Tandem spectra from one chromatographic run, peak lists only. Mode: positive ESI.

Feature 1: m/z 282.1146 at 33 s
<peaks>
> 110.0715|368
> 111.0734|76
> 123.0789|999
> 124.0853|616
> 125.0898|62
> 126.0405|44
> 144.0459|85
> 148.0731|39
> 173.0961|39
> 200.0992|43
> 204.1021|49
> 221.1390|122
> 223.0995|45
> 253.1111|225
</peaks>

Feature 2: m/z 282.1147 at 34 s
<peaks>
> 82.0530|57
> 107.0585|58
> 110.0709|565
> 111.0738|84
> 123.0789|999
> 124.0867|776
> 125.0914|99
> 133.0807|76
> 137.0810|58
> 144.0481|71
> 221.1427|140
> 249.1366|79
> 253.1112|181
> 282.1128|93
</peaks>

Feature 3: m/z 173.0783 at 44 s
<peaks>
> 86.0971|101
> 89.9417|119
> 90.0580|134
> 108.9110|67
> 112.9903|72
> 143.9975|103
> 148.9757|93
> 150.0066|80
> 155.0727|65
> 156.1436|103
> 156.9697|90
> 167.9464|54
> 173.0787|999
</peaks>

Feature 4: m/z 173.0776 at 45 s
<peaks>
> 87.0437|30
> 102.9726|60
> 109.0980|63
> 111.0797|58
> 122.0213|58
> 126.1345|103
> 129.0386|51
> 146.9964|61
> 149.9350|116
> 150.0122|54
> 153.9597|23
> 155.0992|60
> 162.0000|58
> 173.0781|999
</peaks>

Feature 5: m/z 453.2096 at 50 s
<peaks>
> 130.1018|33
> 146.9963|30
> 169.1201|33
> 170.0627|34
> 183.1003|38
> 299.1093|29
> 317.9904|49
> 376.8172|33
> 393.2123|57
> 394.2120|41
> 394.8357|29
> 450.7480|30
> 451.2129|999
> 453.2088|552
</peaks>

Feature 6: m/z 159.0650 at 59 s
<peaks>
> 108.9579|126
> 113.9625|88
> 114.9724|236
> 118.0587|64
> 123.9445|70
> 125.0060|138
> 125.9590|103
> 128.9511|103
> 131.9739|71
> 143.0734|73
> 146.9613|314
> 153.0021|94
> 156.0380|70
> 159.0664|999
</peaks>

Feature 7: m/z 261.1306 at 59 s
<peaks>
> 84.0793|82
> 116.9871|82
> 117.0700|85
> 121.0298|64
> 125.0610|88
> 169.0205|80
> 170.0625|67
> 171.9797|88
> 230.9514|90
> 255.9413|59
> 261.1279|999
</peaks>

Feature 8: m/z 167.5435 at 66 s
<peaks>
> 79.0520|176
> 84.9607|999
> 86.9567|208
> 125.9840|280
> 126.9697|122
> 130.9673|86
> 139.0724|99
> 142.1186|113
> 143.9969|136
> 146.0409|140
> 156.0367|50
> 162.0023|439
> 165.0373|163
> 165.0865|221
</peaks>

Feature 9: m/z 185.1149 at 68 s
<peaks>
> 101.9476|83
> 116.9716|154
> 117.9787|195
> 126.9686|116
> 131.9715|99
> 136.9490|91
> 143.9594|187
> 159.9695|116
> 160.9669|113
> 161.9496|102
> 167.1275|80
> 179.9500|72
> 179.9841|322
> 185.1127|999
</peaks>

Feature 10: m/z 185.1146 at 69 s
<peaks>
> 87.9472|74
> 98.9715|66
> 113.9833|81
> 114.9650|116
> 116.9693|83
> 117.9785|57
> 125.9877|33
> 142.9554|90
> 156.9759|62
> 160.9691|47
> 161.0365|116
> 174.9778|69
> 179.9809|104
> 185.1148|999
</peaks>

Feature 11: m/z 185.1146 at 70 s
<peaks>
> 98.9698|40
> 102.9568|42
> 114.9696|40
> 117.9767|126
> 137.9840|46
> 143.9595|72
> 154.9333|62
> 159.9686|62
> 161.9668|120
> 162.0029|42
> 178.9825|55
> 179.9818|61
> 181.9377|67
> 185.1143|999
</peaks>

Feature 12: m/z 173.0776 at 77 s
<peaks>
> 84.9574|33
> 101.9468|60
> 102.9697|145
> 122.0196|79
> 126.9734|39
> 131.9729|83
> 146.9951|64
> 167.9481|68
> 173.0774|999
</peaks>

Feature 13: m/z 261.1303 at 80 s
<peaks>
> 83.0864|99
> 105.0696|85
> 120.0466|129
> 130.9020|52
> 132.9599|74
> 189.0426|107
> 229.9247|82
> 232.0068|49
> 232.9139|55
> 237.1040|112
> 237.9423|74
> 261.1279|999
</peaks>

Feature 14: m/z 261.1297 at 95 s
<peaks>
> 87.0421|95
> 152.9628|112
> 169.0161|95
> 179.9920|144
> 182.9900|86
> 204.0036|101
> 205.0092|81
> 230.9953|83
> 234.0658|104
> 237.0033|75
> 242.1724|109
> 244.1680|89
> 255.9980|179
> 261.1291|999
</peaks>

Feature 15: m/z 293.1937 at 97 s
<peaks>
> 118.9996|136
> 156.1375|160
> 193.0190|160
> 205.0218|172
> 206.8853|188
> 207.1285|148
> 211.1293|196
> 223.0251|144
> 230.1014|236
> 241.0402|999
> 242.0418|148
> 248.1148|244
> 269.0319|308
> 279.6918|252
</peaks>

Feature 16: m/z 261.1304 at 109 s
<peaks>
> 122.0722|118
> 123.0860|175
> 124.9773|64
> 178.9796|94
> 183.0472|77
> 195.0037|87
> 213.0229|121
> 223.9010|118
> 237.9471|148
> 241.0311|114
> 254.9490|148
> 259.1187|161
> 261.1322|999
</peaks>

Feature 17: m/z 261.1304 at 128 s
<peaks>
> 84.9569|104
> 214.1284|92
> 219.8764|72
> 254.9589|92
> 261.1337|999
</peaks>

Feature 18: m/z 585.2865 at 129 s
<peaks>
> 155.0554|33
> 255.0728|30
> 348.1688|32
> 365.1508|26
> 393.2106|36
> 435.0625|32
> 514.8251|25
> 525.2828|128
> 527.2872|27
> 530.8376|26
> 567.2916|89
> 583.2927|999
> 583.6351|26
> 585.2853|621
</peaks>

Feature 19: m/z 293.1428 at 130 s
<peaks>
> 91.0559|86
> 151.9788|61
> 163.0285|65
> 188.1068|94
> 189.0444|79
> 196.0782|98
> 211.0883|94
> 227.8831|69
> 232.0678|79
> 233.0730|112
> 235.0639|84
> 251.0801|110
> 277.0973|79
> 293.1408|999
</peaks>

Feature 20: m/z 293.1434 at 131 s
<peaks>
> 122.0732|65
> 155.0786|69
> 161.0659|69
> 171.0069|48
> 175.1043|68
> 206.9913|69
> 207.0435|86
> 225.0653|55
> 233.0689|91
> 249.1177|78
> 251.0787|208
> 271.1304|55
> 287.7118|71
> 293.1443|999
</peaks>

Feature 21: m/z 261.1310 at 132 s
<peaks>
> 123.0788|99
> 130.0869|63
> 170.9438|93
> 177.1466|112
> 182.9741|96
> 188.1530|106
> 199.1711|86
> 216.0835|53
> 217.0517|112
> 221.1586|142
> 240.9050|79
> 261.1280|999
</peaks>

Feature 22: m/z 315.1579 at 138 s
<peaks>
> 81.0445|65
> 89.0625|103
> 103.0558|68
> 147.0403|83
> 207.0533|133
> 223.1023|94
> 225.0665|136
> 233.0666|119
> 251.0810|154
> 277.0892|66
> 281.1041|130
> 293.1437|157
> 313.1203|80
> 315.1552|999
</peaks>

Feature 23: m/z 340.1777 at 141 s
<peaks>
> 89.0584|99
> 90.0635|36
> 102.0663|17
> 123.0793|26
> 124.0826|16
> 128.0591|17
> 130.1015|17
> 133.0883|59
> 173.0802|19
> 177.1084|38
> 180.0475|18
> 199.0849|15
> 338.6642|30
> 340.1790|999
</peaks>

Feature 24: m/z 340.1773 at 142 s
<peaks>
> 89.0608|35
> 90.0619|14
> 124.0792|16
> 133.0849|73
> 136.1224|14
> 153.0845|14
> 177.1131|17
> 179.1148|15
> 192.1022|17
> 265.1462|15
> 305.1715|15
> 338.1695|22
> 338.6716|32
> 340.1783|999
</peaks>

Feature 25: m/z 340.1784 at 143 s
<peaks>
> 80.0541|48
> 87.0426|47
> 89.0593|438
> 90.0650|55
> 102.0696|47
> 124.0779|28
> 131.0688|36
> 133.0850|270
> 134.0896|35
> 164.1045|37
> 177.1111|72
> 221.1337|28
> 338.1694|51
> 340.1799|999
</peaks>

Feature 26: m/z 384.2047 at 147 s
<peaks>
> 87.0425|73
> 89.0590|285
> 102.0671|27
> 124.0772|25
> 133.0851|259
> 144.0778|87
> 146.0943|24
> 155.0980|46
> 166.0904|57
> 175.0958|28
> 177.1135|56
> 381.6991|29
> 382.1937|31
> 384.2043|999
</peaks>

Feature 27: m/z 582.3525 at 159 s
<peaks>
> 80.0544|97
> 87.0415|100
> 89.0588|999
> 102.0667|99
> 124.0812|155
> 131.0714|70
> 133.0854|986
> 146.0947|148
> 155.0988|208
> 177.1101|627
> 188.1059|99
> 193.0509|177
> 221.1384|66
> 237.0720|176
</peaks>

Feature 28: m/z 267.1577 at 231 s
<peaks>
> 81.0688|490
> 95.0898|358
> 98.9828|999
> 106.0617|226
> 128.0645|302
> 129.0690|358
> 133.1028|358
> 137.1212|273
> 149.1350|396
> 163.1423|245
> 207.0668|188
> 207.1338|236
</peaks>

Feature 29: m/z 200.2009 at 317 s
<peaks>
> 83.0832|64
> 84.0825|78
> 146.9561|38
> 157.8481|88
> 196.1214|52
> 200.2029|999
</peaks>

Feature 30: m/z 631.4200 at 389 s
<peaks>
> 79.0557|24
> 117.0714|19
> 125.1006|16
> 131.0774|23
> 147.1211|19
> 154.0910|19
> 159.1142|16
> 175.1494|15
> 182.0860|17
> 311.2894|18
> 568.4164|34
> 569.4225|38
> 629.4234|333
> 631.4192|999
</peaks>

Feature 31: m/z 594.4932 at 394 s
<peaks>
> 89.0561|30
> 119.0819|23
> 133.0862|106
> 177.1130|47
> 311.2941|999
> 312.2971|117
> 318.2038|22
> 443.3721|27
> 462.2816|20
> 549.4371|72
> 591.3962|38
> 592.4350|21
> 594.4958|607
</peaks>

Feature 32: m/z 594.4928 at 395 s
<peaks>
> 81.0718|34
> 87.0413|30
> 89.0547|26
> 107.0850|48
> 133.0865|58
> 177.1117|43
> 177.1321|27
> 309.2720|34
> 311.2954|999
> 312.2961|153
> 549.4364|115
> 591.3806|61
> 592.3939|38
> 594.4917|625
</peaks>

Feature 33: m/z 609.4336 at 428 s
<peaks>
> 109.0993|21
> 117.0901|18
> 125.1333|19
> 147.1184|22
> 241.2570|22
> 299.2943|32
> 311.2928|49
> 322.1638|21
> 339.3285|42
> 371.3755|23
> 547.3907|26
> 606.4395|53
> 607.4237|297
> 609.4363|999
</peaks>

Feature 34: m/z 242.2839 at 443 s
<peaks>
> 174.1288|78
> 185.1283|116
> 242.2812|999
</peaks>

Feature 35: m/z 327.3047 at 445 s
<peaks>
> 131.0838|465
> 143.0864|343
> 145.0999|999
> 157.1019|293
> 158.1019|274
> 159.1134|471
> 171.1130|471
> 173.1313|967
> 187.1511|636
> 201.1641|471
> 215.1789|248
> 229.1879|267
> 257.2193|331
> 325.2856|814
</peaks>

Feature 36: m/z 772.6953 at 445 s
<peaks>
> 98.9838|999
> 116.9947|55
> 193.0477|24
> 267.1730|150
> 338.3457|31
> 435.3589|225
> 436.3607|74
</peaks>

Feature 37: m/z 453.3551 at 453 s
<peaks>
> 121.0640|73
> 140.0113|98
> 154.9623|103
> 155.1452|83
> 175.0585|56
> 175.1423|78
> 190.1538|71
> 226.1032|71
> 230.1196|66
> 245.1501|81
> 308.2386|66
> 311.2906|81
> 451.3630|105
> 453.3590|999
</peaks>

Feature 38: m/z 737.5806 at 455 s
<peaks>
> 89.0601|47
> 133.0851|121
> 143.1091|23
> 177.1127|31
> 221.1345|21
> 311.2942|24
> 367.3586|999
> 368.3604|232
> 369.3636|26
> 734.4502|23
</peaks>

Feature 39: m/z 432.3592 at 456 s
<peaks>
> 98.9842|999
> 116.9943|116
> 151.0739|34
> 152.0807|26
> 164.0811|80
> 189.0916|36
> 191.1059|188
> 192.1050|29
> 430.3796|37
> 432.3627|74
</peaks>

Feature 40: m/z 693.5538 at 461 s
<peaks>
> 89.0603|37
> 133.0840|39
> 177.1214|29
> 283.2688|22
> 289.2316|29
> 309.2860|23
> 367.3573|999
> 368.3590|204
> 414.2948|27
> 549.4857|37
> 552.5286|74
> 553.5334|28
> 693.5633|155
</peaks>

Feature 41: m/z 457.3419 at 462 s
<peaks>
> 95.0851|43
> 106.0503|46
> 173.1317|17
> 203.1290|42
> 266.2205|43
> 283.2507|50
> 289.1458|36
> 397.3769|42
> 457.3441|999
</peaks>

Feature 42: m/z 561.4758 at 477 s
<peaks>
> 124.0850|143
> 125.0851|40
> 139.1135|37
> 281.3023|41
> 282.2781|200
> 299.3049|83
> 310.3084|175
> 311.3137|56
> 327.3451|36
> 367.3576|999
> 368.3622|214
> 369.3661|76
> 559.3903|43
> 559.4626|73
</peaks>

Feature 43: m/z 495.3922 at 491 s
<peaks>
> 98.9836|999
> 116.9942|117
> 267.1741|102
</peaks>

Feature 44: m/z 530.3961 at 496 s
<peaks>
> 104.9998|21
> 121.0638|60
> 122.0733|27
> 136.0874|46
> 137.0953|79
> 149.0965|22
> 164.0826|245
> 165.0904|694
> 166.0946|37
> 190.1045|21
> 205.1245|52
> 430.3800|999
> 431.3829|296
> 432.3910|24
</peaks>

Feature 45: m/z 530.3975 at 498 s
<peaks>
> 121.0647|31
> 136.0884|50
> 137.0963|42
> 164.0831|172
> 165.0908|469
> 166.0942|40
> 205.1222|32
> 265.1035|24
> 430.3811|999
> 431.3848|229
> 432.3875|40
</peaks>

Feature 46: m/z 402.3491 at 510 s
<peaks>
> 108.0568|35
> 121.0643|83
> 136.0514|142
> 137.0593|559
> 138.0657|195
> 150.0662|33
> 159.0812|24
> 164.0783|39
> 177.0906|238
> 178.0976|30
> 191.1041|69
> 262.1920|33
> 400.3712|45
> 402.3487|999
</peaks>

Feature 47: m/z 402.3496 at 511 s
<peaks>
> 123.0427|14
> 136.0520|51
> 137.0595|240
> 138.0661|57
> 149.0973|25
> 150.0669|33
> 161.0639|18
> 163.0730|37
> 177.0925|170
> 178.0937|26
> 191.1038|24
> 205.1173|17
> 400.3710|33
> 402.3489|999
</peaks>

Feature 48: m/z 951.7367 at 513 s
<peaks>
> 227.2006|190
> 228.2024|28
> 255.2314|999
> 256.2344|165
> 257.2386|21
> 283.2626|990
> 284.2668|165
> 285.2727|26
> 311.2952|299
> 312.2994|92
> 387.3170|22
> 415.3387|23
</peaks>

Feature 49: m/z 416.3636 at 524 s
<peaks>
> 121.0632|35
> 122.0723|78
> 123.0810|66
> 135.0799|67
> 137.0582|44
> 149.0940|40
> 150.0675|143
> 151.0754|999
> 152.0806|184
> 177.0890|69
> 191.1058|133
> 205.1224|112
> 414.3791|32
> 416.3659|870
</peaks>

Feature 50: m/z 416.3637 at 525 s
<peaks>
> 95.0852|33
> 122.0717|47
> 123.0781|68
> 135.0798|27
> 149.0955|30
> 150.0668|103
> 151.0747|912
> 152.0793|105
> 163.0761|37
> 177.0912|131
> 191.1070|236
> 205.1227|83
> 414.3784|33
> 416.3645|999
</peaks>

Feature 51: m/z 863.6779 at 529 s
<peaks>
> 98.9833|28
> 109.1011|33
> 227.1990|623
> 228.2063|88
> 255.2323|999
> 256.2363|135
> 283.2623|953
> 284.2671|112
> 297.2766|155
> 298.2787|43
> 299.2597|34
> 305.1461|26
> 311.2950|812
> 312.2955|135
</peaks>

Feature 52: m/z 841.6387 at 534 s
<peaks>
> 255.2313|41
> 256.2357|25
> 283.2617|38
> 284.2676|26
> 297.2802|16
> 311.2931|28
> 325.3117|7
> 837.6865|46
> 838.6840|18
> 841.6387|999
</peaks>

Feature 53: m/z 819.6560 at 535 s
<peaks>
> 227.1994|156
> 228.2031|26
> 255.2313|999
> 256.2355|154
> 283.2628|959
> 284.2668|159
> 285.2698|21
> 311.2944|143
> 312.2975|20
> 656.6137|29
</peaks>

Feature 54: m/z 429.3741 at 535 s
<peaks>
> 107.0473|94
> 109.1007|125
> 136.1232|107
> 151.0731|125
> 165.0897|643
> 189.1312|102
> 190.0993|94
> 195.1169|122
> 197.0147|127
> 205.1203|325
> 227.1781|92
> 427.2515|183
> 427.3924|346
> 429.3755|999
</peaks>

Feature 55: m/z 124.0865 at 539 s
<peaks>
> 123.0929|182
> 124.0867|999
> 124.1413|32
</peaks>

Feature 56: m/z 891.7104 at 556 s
<peaks>
> 255.2327|133
> 283.2625|999
> 284.2664|180
> 311.2950|119
> 312.2968|31
</peaks>

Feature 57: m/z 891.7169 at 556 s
<peaks>
> 255.2318|164
> 256.2365|30
> 283.2639|999
> 284.2673|184
> 311.2948|177
> 312.2986|33
</peaks>

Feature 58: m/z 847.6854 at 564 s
<peaks>
> 255.2307|163
> 256.2359|30
> 283.2631|999
> 284.2668|191
> 311.2933|143
> 312.2967|30
</peaks>

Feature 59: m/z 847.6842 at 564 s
<peaks>
> 255.2309|186
> 283.2626|999
> 284.2649|156
> 285.2680|20
> 311.2930|172
> 312.2964|33
> 415.3450|21
</peaks>

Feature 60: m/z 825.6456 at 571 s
<peaks>
> 175.8594|7
> 249.2711|5
> 283.2622|21
> 284.2682|18
> 309.2837|5
> 484.9867|6
> 569.3890|11
> 821.6836|11
> 822.6896|9
> 825.6434|999
</peaks>

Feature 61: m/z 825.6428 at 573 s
<peaks>
> 283.2625|28
> 284.2660|14
> 309.2755|6
> 312.2981|6
> 569.4017|7
> 821.6870|22
> 822.5691|5
> 822.6812|5
> 825.6414|999
</peaks>

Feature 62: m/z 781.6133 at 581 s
<peaks>
> 255.2265|5
> 256.2438|6
> 283.2589|27
> 284.2632|22
> 309.2737|8
> 438.7012|6
> 738.6990|8
> 774.5328|6
> 778.6681|6
> 779.6418|17
> 781.6155|999
</peaks>

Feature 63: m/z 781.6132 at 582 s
<peaks>
> 284.2606|11
> 312.2938|10
> 424.0849|6
> 760.0989|7
> 766.6368|6
> 778.6753|7
> 778.7142|8
> 779.6193|14
> 779.6841|7
> 781.6159|999
</peaks>

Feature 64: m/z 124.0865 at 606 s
<peaks>
> 83.0578|17
> 124.0856|999
</peaks>

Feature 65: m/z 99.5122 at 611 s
<peaks>
> 87.0054|146
> 88.0043|558
> 97.0097|999
> 98.0054|40
</peaks>

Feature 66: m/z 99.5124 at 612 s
<peaks>
> 78.9996|39
> 87.0023|30
> 88.0040|135
> 89.0035|25
> 96.0105|45
> 96.9075|24
> 97.0091|999
> 98.0056|37
</peaks>

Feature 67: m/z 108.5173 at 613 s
<peaks>
> 96.0097|436
> 96.9678|436
> 97.0110|999
> 98.0144|506
> 105.0181|148
> 106.0129|879
</peaks>

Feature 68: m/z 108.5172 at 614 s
<peaks>
> 85.0082|213
> 85.9457|106
> 87.0036|213
> 88.0031|414
> 95.0131|367
> 96.0090|999
> 97.0105|701
> 97.9488|159
> 98.0147|393
> 99.9499|138
> 100.0069|276
> 105.0092|74
> 106.0136|776
> 107.0118|202
</peaks>

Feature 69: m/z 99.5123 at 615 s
<peaks>
> 78.0005|91
> 87.0035|837
> 88.0053|177
> 88.0224|28
> 89.0029|39
> 90.9457|28
> 92.9481|33
> 93.0007|26
> 96.0086|999
> 97.0094|748
> 97.0367|26
> 98.0082|79
</peaks>

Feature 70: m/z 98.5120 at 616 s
<peaks>
> 77.9974|71
> 86.0049|101
> 86.0561|103
> 87.0041|999
> 87.0880|75
> 88.0032|171
> 93.0079|62
> 95.0114|398
> 96.0092|905
> 97.0097|706
</peaks>

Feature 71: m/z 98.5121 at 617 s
<peaks>
> 77.9992|115
> 86.0109|146
> 86.1217|127
> 86.9234|138
> 86.9458|115
> 87.0035|999
> 90.9456|96
> 90.9552|154
> 95.0109|304
> 96.0096|868
> 97.0097|119
</peaks>

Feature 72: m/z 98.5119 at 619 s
<peaks>
> 77.9969|90
> 87.0042|860
> 87.0307|31
> 87.1243|59
> 88.0226|87
> 95.0092|97
> 95.0268|38
> 96.0076|999
> 97.0097|250
</peaks>

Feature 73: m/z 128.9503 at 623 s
<peaks>
> 106.9804|36
> 113.9788|63
> 114.9720|999
> 128.9518|702
</peaks>

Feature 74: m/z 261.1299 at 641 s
<peaks>
> 97.1004|135
> 161.9064|143
> 190.8654|143
> 215.9099|114
> 217.0548|110
> 219.9013|152
> 219.9735|135
> 251.0581|169
> 254.8850|236
> 255.1964|126
> 256.0465|97
> 256.8836|131
> 261.1325|999
</peaks>

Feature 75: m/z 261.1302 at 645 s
<peaks>
> 127.8876|102
> 137.0116|117
> 186.9337|126
> 222.9110|88
> 224.8980|155
> 236.2228|53
> 246.8274|85
> 261.1322|999
</peaks>

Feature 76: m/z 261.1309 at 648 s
<peaks>
> 84.0827|162
> 103.0569|105
> 114.9657|92
> 158.9969|140
> 178.9793|131
> 214.9159|79
> 237.9399|162
> 253.8726|79
> 254.8849|136
> 261.1329|999
</peaks>

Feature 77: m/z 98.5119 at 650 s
<peaks>
> 86.0067|61
> 87.0060|254
> 95.0131|68
> 95.9805|50
> 96.0091|999
> 97.0100|61
</peaks>

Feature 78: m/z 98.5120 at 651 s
<peaks>
> 86.0066|362
> 87.0046|700
> 90.9487|100
> 95.0112|174
> 96.0102|999
</peaks>

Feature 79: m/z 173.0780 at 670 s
<peaks>
> 90.9015|116
> 106.0234|145
> 107.9499|209
> 114.9497|199
> 122.0192|121
> 131.9282|281
> 136.9185|145
> 148.9775|466
> 149.9371|485
> 150.0151|320
> 150.9692|141
> 154.9592|150
> 167.9568|121
> 173.0758|999
</peaks>

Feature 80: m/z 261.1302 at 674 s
<peaks>
> 148.9701|60
> 155.1444|63
> 204.0142|127
> 214.9315|92
> 224.8771|66
> 226.8434|86
> 243.0757|86
> 254.9622|66
> 255.9247|89
> 259.1260|32
> 261.1287|999
</peaks>

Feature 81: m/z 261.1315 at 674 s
<peaks>
> 90.9467|117
> 123.1155|128
> 128.9915|121
> 164.9035|88
> 195.9588|165
> 203.9290|110
> 214.0212|139
> 225.9490|161
> 229.9480|91
> 233.9093|161
> 237.9747|95
> 238.9660|106
> 244.1651|91
> 261.1300|999
</peaks>

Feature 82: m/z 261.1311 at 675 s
<peaks>
> 97.1024|102
> 170.9363|39
> 195.8878|96
> 208.9369|55
> 214.9293|59
> 224.9528|113
> 225.8880|98
> 226.1505|92
> 226.8953|72
> 227.8876|59
> 236.9527|59
> 236.9875|65
> 261.1304|999
</peaks>

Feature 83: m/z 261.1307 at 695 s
<peaks>
> 259.1979|38
> 259.3000|38
> 261.1286|999
</peaks>

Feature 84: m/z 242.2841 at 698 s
<peaks>
> 91.0575|98
> 99.1163|80
> 212.0771|103
> 242.2863|999
</peaks>

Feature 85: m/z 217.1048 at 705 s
<peaks>
> 181.1491|43
> 217.1040|999
</peaks>

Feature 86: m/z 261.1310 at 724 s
<peaks>
> 203.1736|84
> 226.1484|42
> 259.1086|107
> 261.1296|999
</peaks>

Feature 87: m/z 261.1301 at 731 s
<peaks>
> 201.8615|53
> 259.2803|118
> 261.1297|999
</peaks>

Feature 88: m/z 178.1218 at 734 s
<peaks>
> 91.0564|235
> 92.0550|147
> 97.9417|136
> 97.9993|37
> 119.0487|222
> 178.1239|999
</peaks>

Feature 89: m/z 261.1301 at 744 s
<peaks>
> 93.0310|86
> 123.0570|130
> 129.1534|54
> 147.0610|112
> 176.0251|93
> 216.1239|49
> 232.9000|70
> 259.1132|73
> 261.1269|999
</peaks>

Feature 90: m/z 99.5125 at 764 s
<peaks>
> 78.0012|100
> 87.0043|639
> 88.0035|89
> 89.9551|123
> 90.0100|33
> 90.0478|46
> 96.0095|999
> 97.0096|795
> 97.0846|56
> 98.0101|84
</peaks>

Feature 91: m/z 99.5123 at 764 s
<peaks>
> 74.9356|22
> 87.0036|738
> 88.0044|301
> 89.0016|54
> 90.9471|20
> 92.9482|29
> 96.0094|999
> 97.0097|920
> 98.0082|72
</peaks>

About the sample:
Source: Homo sapiens
Instrument: maXis
Study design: Fecal swab extracts from citizen-science participants were profiled by untargeted LC-MS/MS. The design compares people who reported no antibiotic use in the past year with those who used antibiotics recently.
Preparation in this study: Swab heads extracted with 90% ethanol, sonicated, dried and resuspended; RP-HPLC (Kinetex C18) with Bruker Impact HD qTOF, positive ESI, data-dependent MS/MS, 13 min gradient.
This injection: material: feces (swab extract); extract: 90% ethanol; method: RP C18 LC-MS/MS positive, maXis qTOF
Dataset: AMG 500 antibiotics 09222016
Keywords: Fecal, American Gut, antibiotic
